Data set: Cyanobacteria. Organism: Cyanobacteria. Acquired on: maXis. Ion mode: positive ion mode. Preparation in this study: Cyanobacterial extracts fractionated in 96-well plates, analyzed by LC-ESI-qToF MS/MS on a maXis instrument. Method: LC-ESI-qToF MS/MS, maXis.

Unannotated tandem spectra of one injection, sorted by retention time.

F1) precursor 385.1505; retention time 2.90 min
strong (>30%): 385.147
medium (5-30%): 109.062 131.082 136.976 138.023 143.080 150.958 169.099 182.081 185.098 222.095 247.099 251.123 265.144 267.059 277.151 287.187 290.075 298.085 313.203 317.120 322.203 329.138 337.171 343.190 344.187 349.134 352.182 360.266 361.185 368.144 371.854 382.183 383.164 383.197 383.270

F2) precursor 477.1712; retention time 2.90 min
strong (>30%): 278.120 405.165 415.197 459.151 460.154 461.149
medium (5-30%): 123.081 146.066 147.072 166.033 166.066 171.080 176.053 189.067 224.113 230.097 234.197 260.112 277.134 298.142 322.174 361.151 375.216 416.142 433.170 441.140 442.143 443.144 443.332 457.136 457.183 458.174 462.672 475.189 475.230 475.267

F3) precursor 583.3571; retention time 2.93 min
strong (>30%): 164.106 453.237 566.321 567.323
medium (5-30%): 131.048 165.109 196.132 244.131 340.153 341.156 374.243 454.240 455.247 568.325
weak (<5%): 105.073 121.060 149.083 197.138 216.139 217.143 225.124 226.121 234.145 262.152 323.198 375.235 415.148 416.694 425.243 428.180 471.199 500.147 580.202 580.317 581.207 581.258

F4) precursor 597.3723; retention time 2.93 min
strong (>30%): 178.121 467.252 580.337
medium (5-30%): 118.040 131.047 145.101 146.095 161.099 189.149 196.131 197.166 216.140 234.106 238.158 244.141 247.070 263.173 264.127 287.116 299.120 304.127 337.155 374.239 375.225 388.164 393.214 431.027 468.256 489.227 492.167 511.301 513.193 521.091 586.277 595.282 595.328

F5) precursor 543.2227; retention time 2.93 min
strong (>30%): 202.051 392.187 541.244 543.215
medium (5-30%): 114.042 159.113 162.089 202.021 205.168 212.133 220.130 225.120 256.060 289.177 335.108 347.948 364.156 379.169 380.148 393.186 404.221 407.217 408.142 415.201 417.220 431.190 433.213 435.188 451.179 463.500 474.660 497.178 499.169 524.750 540.204 541.179

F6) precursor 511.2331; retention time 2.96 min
strong (>30%): 509.208
medium (5-30%): 131.063 148.072 149.996 177.098 209.049 211.063 216.126 217.126 227.103 238.097 240.079 252.099 288.203 293.151 323.021 333.166 346.173 347.084 347.210 354.153 364.183 367.235 379.166 382.140 420.122 426.157 427.193 430.181 448.241 473.286 483.700 491.250 497.205 499.680 501.221

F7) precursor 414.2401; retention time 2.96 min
strong (>30%): 106.063 117.067 123.081 129.068 159.086 181.045 189.136 201.123 202.140 213.117 223.069 229.114 263.144 266.184 278.116 293.225 295.096 306.117 314.101 315.192 316.041 329.171 333.126 352.922 360.156 363.166 373.686 375.167 387.109 394.249 396.174 398.235 399.208 405.023 411.238 412.371

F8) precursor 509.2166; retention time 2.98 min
strong (>30%): 105.071 107.051 113.041 120.993 127.034 181.075 205.122 210.062 211.062 244.167 252.105 266.128 278.118 281.143 282.137 284.066 288.196 301.124 306.142 317.103 346.178 349.233 367.240 368.140 373.198 432.111 436.216 449.210 455.713 457.074 460.100 462.254 477.200 493.272 507.195 507.296

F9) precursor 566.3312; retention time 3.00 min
strong (>30%): 150.091 244.133 439.222 552.305 564.155
medium (5-30%): 107.086 166.028 170.094 180.112 196.134 199.112 225.122 230.153 245.144 304.205 313.187 325.148 326.139 351.212 376.145 397.112 409.120 411.208 416.146 420.229 451.263 453.235 508.174 521.111 527.339 539.673 553.307 555.222 563.145 563.368 564.280

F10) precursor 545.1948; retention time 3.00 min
strong (>30%): 225.124 543.190
medium (5-30%): 109.060 135.114 164.057 170.999 173.101 182.046 202.048 210.051 245.029 258.029 260.028 272.049 315.200 326.095 327.100 328.094 349.233 366.123 367.235 367.404 369.250 380.139 382.137 430.875 461.245 479.206 497.171 502.224 508.659 528.307 529.306 542.264 543.264 543.327

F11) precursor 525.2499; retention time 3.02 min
strong (>30%): 134.060 152.107 190.124 211.064 219.071 244.167 256.051 266.120 278.176 296.198 299.169 306.152 325.193 327.204 336.200 337.200 353.218 360.195 365.234 367.237 368.244 372.173 405.168 415.202 417.217 423.175 433.216 461.244 477.164 478.173 479.156 505.092 505.181 511.233 522.347 523.232

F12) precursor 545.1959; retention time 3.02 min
strong (>30%): 225.123 543.195
medium (5-30%): 121.100 128.067 161.128 164.029 165.035 178.122 202.115 207.112 210.054 238.085 258.031 277.019 279.083 298.147 306.149 312.082 315.206 326.093 346.172 349.243 366.140 367.240 380.138 382.142 394.163 424.155 431.235 432.196 435.170 453.176 528.304 542.248 542.455 543.278

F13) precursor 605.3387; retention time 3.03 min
strong (>30%): 131.049 157.124 163.110 169.104 172.042 176.112 178.069 219.118 225.126 235.147 240.127 242.075 245.119 264.098 269.171 287.133 302.112 364.149 370.052 374.247 375.254 391.201 409.172 414.237 423.208 443.234 450.215 457.389 485.251 523.858 532.149 544.269 561.727 602.237 603.201 603.250

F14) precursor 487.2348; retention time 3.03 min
strong (>30%): 277.136 423.176 441.193 485.213
medium (5-30%): 114.040 130.067 145.067 146.061 147.119 154.040 189.125 204.077 208.112 222.095 222.143 225.116 232.113 233.117 238.054 240.137 259.128 279.146 282.127 285.070 293.147 294.123 309.036 313.076 342.181 405.168 406.181 411.684 424.184 469.216 471.209 485.076

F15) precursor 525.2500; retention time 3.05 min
strong (>30%): 117.073 145.103 149.068 153.073 164.026 169.988 173.127 182.037 185.045 200.102 203.075 212.073 225.125 245.079 277.152 288.236 289.177 294.133 367.236 372.170 377.254 383.219 391.204 415.194 417.217 461.246 462.248 466.182 477.161 487.327 504.260 505.713 522.237 523.196 523.230 523.288

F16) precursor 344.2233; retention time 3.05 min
strong (>30%): 136.073 147.083 155.104 165.022 166.087 169.060 171.100 187.107 199.081 199.110 211.166 215.179 217.090 222.125 223.048 223.206 226.144 245.100 247.067 247.932 248.998 254.321 265.137 280.151 280.188 298.153 300.061 301.041 305.167 321.135 324.181 326.274 329.167 329.236 335.670 341.154

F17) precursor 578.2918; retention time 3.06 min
strong (>30%): 164.106 225.122 226.130 578.285
medium (5-30%): 128.065 137.043 162.097 178.088 180.082 191.032 191.139 262.141 279.146 321.103 332.084 340.157 343.172 348.149 374.240 396.148 411.176 416.146 438.201 443.898 452.689 453.235 470.234 475.228 497.152 517.218 546.305 559.245 566.322 567.320 571.690 576.283

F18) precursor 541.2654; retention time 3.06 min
strong (>30%): 164.025 165.038 188.108 225.124 264.094 297.680 353.219 363.230 367.233 380.148 453.168 480.138 493.193 504.278 539.190 539.252
medium (5-30%): 106.071 113.039 129.068 166.095 184.035 185.046 205.142 215.118 218.100 247.177 268.102 290.919 303.246 333.207 404.203 429.038 431.191 431.229 507.510 522.510

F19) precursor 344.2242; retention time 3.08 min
strong (>30%): 344.219
medium (5-30%): 107.045 131.068 136.075 137.058 150.096 150.975 155.062 167.086 168.065 182.037 192.109 201.094 213.111 230.052 232.133 245.119 245.175 249.121 253.158 255.093 259.127 266.126 279.096 286.142 291.092 294.119 298.136 304.114 314.214 314.666 324.163 327.151 329.152 336.658 342.200

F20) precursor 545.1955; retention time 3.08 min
strong (>30%): 225.122 543.197
medium (5-30%): 128.069 189.122 207.113 226.125 233.871 274.117 292.132 298.078 303.246 313.193 367.235 368.239 380.138 401.227 431.230 432.238 453.181 481.193 528.304 542.350 543.288
weak (<5%): 105.075 164.025 182.121 191.109 224.122 238.084 300.188 304.243 320.059 355.229 375.196 454.193 519.003

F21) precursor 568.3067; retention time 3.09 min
strong (>30%): 109.118 123.115 133.093 149.098 150.096 159.121 164.044 195.102 216.138 247.106 266.097 268.098 287.109 288.109 289.194 297.082 331.097 337.250 341.059 345.143 352.141 377.126 411.175 435.165 441.234 442.206 444.158 453.174 496.664 498.191 523.156 525.238 564.971 565.139 566.163 566.282

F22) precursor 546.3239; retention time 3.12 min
strong (>30%): 225.123
medium (5-30%): 128.069 226.126 227.131 528.304 543.200 544.198
weak (<5%): 121.063 155.074 175.117 193.106 207.112 214.911 225.050 233.187 252.155 266.128 277.136 282.143 286.186 304.250 305.208 352.194 365.228 367.230 368.241 380.141 393.001 431.230 433.225 457.215 529.309 530.307 533.490 537.179 544.297

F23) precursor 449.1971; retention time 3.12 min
strong (>30%): 117.071 136.080 168.052 169.102 180.989 183.116 185.049 189.136 190.158 214.920 220.035 235.127 244.170 251.098 263.161 268.168 270.107 275.900 277.191 285.190 313.206 314.140 317.093 330.990 331.113 336.067 343.058 359.247 369.195 379.180 391.220 401.225 409.136 415.379 431.174 447.237

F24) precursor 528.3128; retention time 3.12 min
strong (>30%): 98.099 140.070 145.053 176.106 185.009 189.130 193.109 196.052 223.075 225.123 226.168 227.062 234.151 244.138 259.125 262.070 275.048 292.105 307.215 331.986 358.161 361.152 361.192 363.139 390.196 393.223 401.181 415.206 416.213 417.231 447.234 448.169 461.249 525.228 525.265 526.259

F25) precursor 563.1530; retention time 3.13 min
strong (>30%): 225.123 561.200
medium (5-30%): 136.073 168.109 172.120 198.183 207.111 221.100 223.123 226.122 238.011 245.125 284.119 285.261 314.169 317.126 331.101 403.111 405.224 439.698 444.150 447.243 451.170 451.212 458.228 462.545 464.250 467.137 481.198 496.243 507.167 556.686 558.777 560.203 561.252 561.291

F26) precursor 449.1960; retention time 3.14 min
strong (>30%): 449.191
medium (5-30%): 202.050 370.205 431.183 431.242 447.234 447.291
weak (<5%): 123.077 130.072 134.102 151.078 151.112 161.136 213.126 214.031 223.093 229.126 266.074 268.075 275.242 290.003 304.077 317.142 327.195 329.167 336.134 356.273 364.209 375.204 398.712 399.195 404.219 425.147 440.249 443.190 447.176

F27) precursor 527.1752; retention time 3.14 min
strong (>30%): 527.168
medium (5-30%): 134.097 135.078 137.099 151.017 159.123 202.048 225.124 253.104 259.150 260.106 277.134 278.142 290.916 326.180 331.138 336.140 349.136 351.872 361.159 362.877 376.211 384.166 408.653 415.200 416.138 443.232 460.228 461.252 473.196 524.232 525.270
weak (<5%): 128.068 203.154 291.120 524.158

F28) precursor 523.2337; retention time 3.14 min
strong (>30%): 310.163 521.356
medium (5-30%): 135.014 141.023 161.128 165.080 176.019 180.056 213.111 227.142 241.066 244.129 259.073 297.110 311.158 312.164 318.203 327.116 336.129 352.096 352.197 361.169 375.206 376.114 411.123 415.206 416.196 431.238 439.174 443.299 447.663 458.193 481.171 506.258 515.120 521.216

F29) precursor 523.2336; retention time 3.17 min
strong (>30%): 180.040 310.161 361.154 415.199 521.353
medium (5-30%): 163.009 176.014 180.077 184.111 185.074 194.086 204.154 205.173 213.110 254.128 266.045 276.098 276.141 277.135 278.116 311.173 313.185 319.126 328.896 335.150 387.175 399.248 433.489 457.236 459.220 464.221 475.211 487.186 520.302 520.348 521.212

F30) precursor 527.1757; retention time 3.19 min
strong (>30%): 527.169
medium (5-30%): 189.125 225.123 259.126 260.105 277.135 361.158 375.213 402.178 407.189 415.198 416.194 429.174 524.224 525.265
weak (<5%): 98.093 159.080 167.104 176.053 188.064 196.040 200.113 222.160 236.080 246.086 270.100 275.073 287.103 302.226 342.159 393.212 401.187 441.181 484.248 485.223 511.553

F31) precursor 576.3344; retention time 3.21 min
strong (>30%): 225.122 244.133 576.327
medium (5-30%): 110.064 134.092 168.094 196.088 200.144 201.117 211.062 216.080 229.111 230.109 235.130 244.979 245.134 269.167 286.164 288.234 315.192 316.172 333.169 339.209 349.152 349.233 367.186 367.239 404.143 460.224 499.227 501.752 516.178 559.303 569.157 574.185 574.250

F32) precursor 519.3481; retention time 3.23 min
strong (>30%): 308.145
medium (5-30%): 80.966 170.131 179.056 183.084 189.136 210.083 211.092 221.123 225.074 234.115 257.135 265.163 304.167 306.198 307.147 309.148 313.111 320.262 343.161 349.870 370.665 391.212 397.235 425.327 427.925 442.170 466.668 474.192 484.169 491.214 515.170 517.160 517.196 517.248 517.322

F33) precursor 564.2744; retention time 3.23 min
strong (>30%): 225.124 564.266
medium (5-30%): 119.087 135.079 141.065 149.093 192.010 198.058 204.062 207.105 213.085 230.100 240.143 247.105 270.099 284.164 286.183 288.100 298.169 303.127 341.170 352.231 375.211 447.259 451.250 460.514 469.238 473.178 477.178 509.862 520.305 521.234 555.897 557.277 561.344 562.244

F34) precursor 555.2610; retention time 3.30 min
strong (>30%): 134.055 135.065 148.075 162.088 190.117 202.122 225.122 230.152 239.142 245.165 268.097 275.196 282.112 296.137 308.139 326.099 336.159 337.163 349.241 369.249 370.263 375.245 376.193 389.141 390.208 391.205 394.159 399.245 401.219 404.218 407.186 439.502 451.064 461.245 552.283 553.295

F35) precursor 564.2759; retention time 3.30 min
strong (>30%): 225.123 564.267
medium (5-30%): 139.096 141.127 226.130 246.071 253.110 257.194 275.209 284.136 296.161 296.993 297.165 304.115 312.159 313.090 329.883 349.236 367.247 412.181 431.147 431.346 440.201 480.233 485.098 499.227 500.780 507.524 507.667 514.254 516.816 525.284 549.259 557.268 561.194 562.206

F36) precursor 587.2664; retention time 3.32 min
strong (>30%): 244.133
medium (5-30%): 134.095 245.136 455.204 551.282 584.292
weak (<5%): 128.073 133.104 149.008 182.118 186.110 191.087 205.060 231.071 231.098 234.152 247.111 249.137 279.971 312.179 368.140 371.106 377.215 382.246 403.247 411.169 454.204 459.206 476.140 488.730 510.209 511.810 565.743 580.327 581.301 585.272

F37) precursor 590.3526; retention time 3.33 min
strong (>30%): 244.132
medium (5-30%): 134.096 245.137 269.176 300.182 329.206 551.278 587.260 588.254
weak (<5%): 95.083 128.071 132.081 135.104 141.094 144.093 148.074 183.078 195.134 217.143 224.140 225.120 229.106 230.109 311.181 330.217 346.113 355.226 399.738 450.169 476.249 505.235 523.762 550.233 552.285 557.320 572.223

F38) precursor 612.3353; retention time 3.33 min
strong (>30%): 120.055 129.100 131.050 149.098 159.116 164.054 191.076 219.065 225.134 226.138 257.191 263.144 272.147 275.204 304.127 321.243 334.173 336.097 341.136 352.123 355.161 382.125 386.125 419.234 427.164 429.974 443.186 464.276 516.232 545.294 551.915 569.282 577.238 591.252 597.190 610.754

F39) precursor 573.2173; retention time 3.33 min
strong (>30%): 225.125 250.080 257.186 275.200 307.149 321.236 349.238 367.235 395.278 396.277 413.286 467.258 570.272 571.269
medium (5-30%): 121.100 132.084 142.084 169.099 173.129 180.042 180.152 184.117 229.193 258.186 284.132 341.224 350.237 368.239 403.279 405.219 413.216 417.221 458.211 462.256 478.998 548.312

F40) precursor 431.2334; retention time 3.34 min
strong (>30%): 269.172
medium (5-30%): 97.065 105.063 127.045 129.050 144.088 159.116 161.098 169.084 195.139 206.090 215.077 217.155 223.953 241.159 262.045 263.173 270.181 273.143 291.120 293.113 295.045 301.127 307.149 308.155 309.099 327.112 328.153 336.655 343.117 363.215 367.296 381.650 417.227 428.832 431.237
